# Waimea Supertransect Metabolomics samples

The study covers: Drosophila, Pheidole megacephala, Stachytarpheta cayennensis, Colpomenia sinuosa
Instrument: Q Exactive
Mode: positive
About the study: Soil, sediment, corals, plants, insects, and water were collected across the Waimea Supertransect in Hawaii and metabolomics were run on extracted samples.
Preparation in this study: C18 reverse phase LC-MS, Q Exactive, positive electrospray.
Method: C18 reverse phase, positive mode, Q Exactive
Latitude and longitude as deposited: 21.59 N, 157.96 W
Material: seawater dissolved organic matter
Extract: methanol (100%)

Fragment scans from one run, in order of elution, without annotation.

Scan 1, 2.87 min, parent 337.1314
159.0806 (15), 175.0757 (18), 187.0760 (16), 203.0701 (16), 227.1071 (16), 231.0652 (17), 231.1021 (19), 273.1139 (18), 291.1244 (23), 301.1107 (17), 305.1129 (24), 319.0828 (22), 319.1233 (35), 337.1306 (100)

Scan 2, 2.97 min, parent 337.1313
99.0445 (22), 175.0763 (18), 185.0977 (18), 203.0714 (18), 213.0922 (19), 227.1070 (21), 231.1031 (19), 259.0993 (17), 273.1128 (21), 291.1257 (20), 301.1123 (25), 319.0846 (24), 319.1244 (34), 337.1311 (100)

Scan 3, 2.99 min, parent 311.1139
89.0604 (49), 133.0861 (42), 159.0812 (39), 163.0757 (34), 173.0967 (41), 177.0913 (41), 201.0915 (36), 205.0856 (54), 219.1006 (35), 247.0964 (64), 265.1056 (38), 275.0932 (35), 293.1031 (73), 311.1111 (100)

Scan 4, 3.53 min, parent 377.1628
109.0651 (21), 125.0600 (17), 173.0967 (18), 271.1335 (19), 285.1134 (17), 285.1492 (16), 295.1334 (19), 299.1287 (25), 313.1440 (29), 331.1549 (22), 341.1393 (18), 359.1130 (23), 359.1501 (39), 377.1600 (100)

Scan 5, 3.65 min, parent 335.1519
173.0965 (22), 187.1121 (21), 201.0911 (18), 215.1071 (19), 229.1228 (36), 243.1378 (21), 257.1192 (21), 271.1344 (30), 275.1295 (23), 289.1452 (33), 299.1294 (22), 317.1053 (21), 317.1404 (43), 335.1504 (100)

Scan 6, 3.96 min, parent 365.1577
199.1118 (35), 227.1071 (36), 241.1229 (41), 259.1334 (35), 287.1286 (44), 301.1437 (44), 301.1803 (34), 305.1394 (33), 319.1545 (43), 329.1382 (37), 329.1751 (40), 347.1495 (69), 347.1865 (44), 365.1588 (100)

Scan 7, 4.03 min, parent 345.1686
111.0445 (24), 123.0810 (21), 135.0804 (22), 155.0709 (34), 211.1121 (23), 267.1009 (24), 281.1543 (23), 285.1132 (27), 285.1497 (23), 299.1290 (25), 299.1649 (33), 327.1229 (39), 327.1600 (55), 345.1689 (100)

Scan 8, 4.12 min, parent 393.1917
107.0860 (33), 135.0812 (36), 145.1011 (32), 157.1017 (28), 161.0966 (38), 241.1234 (28), 255.1378 (30), 269.1543 (32), 311.1657 (33), 315.1601 (41), 329.1759 (39), 357.1699 (57), 375.1813 (55), 393.1960 (100)

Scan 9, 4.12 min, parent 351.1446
107.0861 (27), 109.0654 (29), 119.0860 (28), 213.1278 (29), 217.1221 (27), 241.1224 (28), 245.1534 (27), 273.1123 (38), 273.1487 (28), 287.1648 (37), 305.1390 (27), 315.1591 (33), 333.1701 (53), 351.1423 (100)

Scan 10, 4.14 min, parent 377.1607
99.0445 (26), 101.0606 (25), 135.0806 (24), 161.0965 (26), 285.1495 (24), 299.1286 (28), 299.1649 (28), 313.1437 (24), 313.1803 (29), 331.1546 (26), 341.1762 (34), 359.1486 (61), 359.1861 (48), 377.1583 (100)

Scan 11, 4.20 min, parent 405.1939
83.0499 (31), 95.0863 (26), 109.0653 (24), 111.0447 (24), 123.0810 (22), 173.0963 (26), 267.1382 (23), 327.1594 (28), 341.1759 (27), 345.1710 (22), 369.1683 (25), 387.1827 (36), 387.2249 (26), 405.1958 (100)

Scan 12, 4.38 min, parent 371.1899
93.0704 (23), 95.0861 (22), 107.0861 (30), 119.0859 (22), 123.1172 (26), 133.1012 (24), 139.0752 (24), 145.1016 (21), 153.0914 (21), 169.1227 (33), 325.1436 (21), 325.1802 (21), 353.1767 (30), 371.1855 (100)

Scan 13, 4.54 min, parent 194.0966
107.0498 (1), 135.0443 (11), 152.0624 (1), 194.0970 (100)

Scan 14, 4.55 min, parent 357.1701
93.0706 (17), 95.0862 (15), 107.0859 (15), 119.0860 (18), 149.0966 (15), 161.0964 (15), 173.0965 (15), 237.1279 (15), 297.1486 (19), 311.1649 (23), 322.1728 (16), 339.1232 (20), 339.1603 (31), 357.1689 (100)

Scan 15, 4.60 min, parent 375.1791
81.0707 (22), 107.0861 (24), 133.1015 (18), 161.0963 (23), 173.0961 (20), 283.1702 (24), 293.1535 (18), 297.1491 (30), 311.1647 (26), 329.1752 (29), 339.1594 (21), 357.1704 (26), 357.2091 (29), 375.1793 (100)

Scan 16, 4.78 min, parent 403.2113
93.0705 (15), 105.0704 (15), 107.0860 (17), 119.0863 (14), 121.1017 (20), 133.1017 (24), 145.1014 (18), 147.1172 (16), 161.0969 (15), 188.1290 (20), 343.1914 (16), 371.1857 (20), 385.2016 (32), 403.2163 (100)

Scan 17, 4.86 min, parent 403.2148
91.0549 (17), 95.0862 (20), 105.0340 (39), 105.0705 (18), 107.0856 (27), 121.1016 (18), 145.1016 (17), 152.1077 (19), 159.1172 (22), 325.1806 (18), 339.1961 (19), 367.1898 (17), 385.2016 (42), 403.2147 (100)
